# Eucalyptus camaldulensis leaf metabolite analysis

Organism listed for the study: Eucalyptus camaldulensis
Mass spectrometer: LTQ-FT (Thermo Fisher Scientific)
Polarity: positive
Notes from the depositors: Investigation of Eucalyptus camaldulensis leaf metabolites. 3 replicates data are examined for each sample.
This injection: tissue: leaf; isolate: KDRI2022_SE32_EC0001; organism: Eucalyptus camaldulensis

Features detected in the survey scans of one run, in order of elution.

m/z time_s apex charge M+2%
612.717 339 4.0e4 - -
848.628 339 3.2e4 - -
444.795 339 3.0e4 - -
358.826 339 2.7e4 - -
512.782 339 2.4e4 - -
626.694 339 2.3e4 - -
696.679 339 2.1e4 - -
274.871 339 2.1e4 - -
276.872 339 1.7e4 - -
358.831 339 1.6e4 - -
862.605 339 1.6e4 - -
290.845 339 1.5e4 - -
510.765 339 1.5e4 - -
678.675 339 1.5e4 - -
206.887 339 1.2e4 - -
426.810 339 1.2e4 - -
258.895 339 1.2e4 - -
830.611 339 1.1e4 - -
364.801 340 2.3e4 - -
460.768 340 2.1e4 - -
374.799 340 1.4e4 - -
458.770 342 4.6e4 - -
290.841 342 3.0e4 - -
206.883 342 2.8e4 - -
544.730 342 2.6e4 - -
700.646 342 2.2e4 - -
206.886 343 5.6e4 - -
292.846 343 4.2e4 - -
542.732 343 4.1e4 - -
206.885 343 2.1e4 - -
292.840 343 1.1e4 - -
213.073 346 3.4e4 - -
359.743 346 1.8e4 - -
584.736 348 1.9e4 - -
629.124 349 2.7e4 - -
705.055 349 1.5e4 - -
455.012 351 4.8e4 - -
555.192 351 4.4e4 - -
376.038 351 4.4e4 - -
381.070 351 3.3e4 - -
457.010 351 2.0e4 - -
528.945 351 2.0e4 - -
602.878 351 1.3e4 - -
309.998 351 1.2e4 - -
383.078 351 1.1e4 - -
235.177 353 1.2e4 - -
517.013 353 1.1e4 - -
360.150 353 1.1e4 - -
867.240 356 1.3e4 1 -
667.230 359 1.0e4 - -
800.269 361 1.6e4 - -
455.115 361 1.2e4 - -
786.289 363 3.1e4 - -
666.209 363 1.6e4 - -
850.297 363 1.5e4 1 -
705.152 365 5.6e4 1 -
705.174 365 5.0e4 1 -
490.177 365 4.8e4 1 -
1371.408 365 4.3e4 1 -
814.206 365 2.7e4 - -
765.207 365 2.2e4 - -
295.114 365 1.6e4 - -
841.343 365 1.4e4 - -
814.323 365 1.3e4 - -
439.143 366 7.6e4 - -
487.166 366 7.5e4 1 -
455.117 366 6.4e4 1 -
689.180 366 4.8e4 1 -
1355.435 366 4.0e4 1 -
1480.508 366 3.7e4 - -
564.192 366 3.3e4 1 -
689.200 366 3.2e4 1 -
417.161 366 3.0e4 - -
505.159 366 2.3e4 - -
325.113 366 2.1e4 - -
1121.340 366 1.9e4 - -
1105.366 366 1.6e4 - -
308.001 366 1.5e4 - -
455.103 366 1.5e4 - -
434.187 366 1.4e4 - -
852.231 366 1.3e4 - -
1318.452 366 1.3e4 - -
249.206 366 1.2e4 - -
779.223 366 1.1e4 - -
335.094 368 2.4e4 - -
684.245 368 1.4e4 - -
460.152 370 3.6e4 - -
460.161 370 2.7e4 - -
684.225 370 1.9e4 - -
380.032 370 1.6e4 - -
351.069 372 7.5e4 - -
330.140 372 7.2e4 - -
335.087 372 2.3e4 - -
330.132 372 1.6e4 - -
462.182 374 2.7e4 - -
652.202 376 5.6e4 1 -
652.219 376 5.2e4 - -
1156.400 376 5.1e4 1 -
308.001 376 2.3e4 1 -
1193.382 376 2.3e4 - -
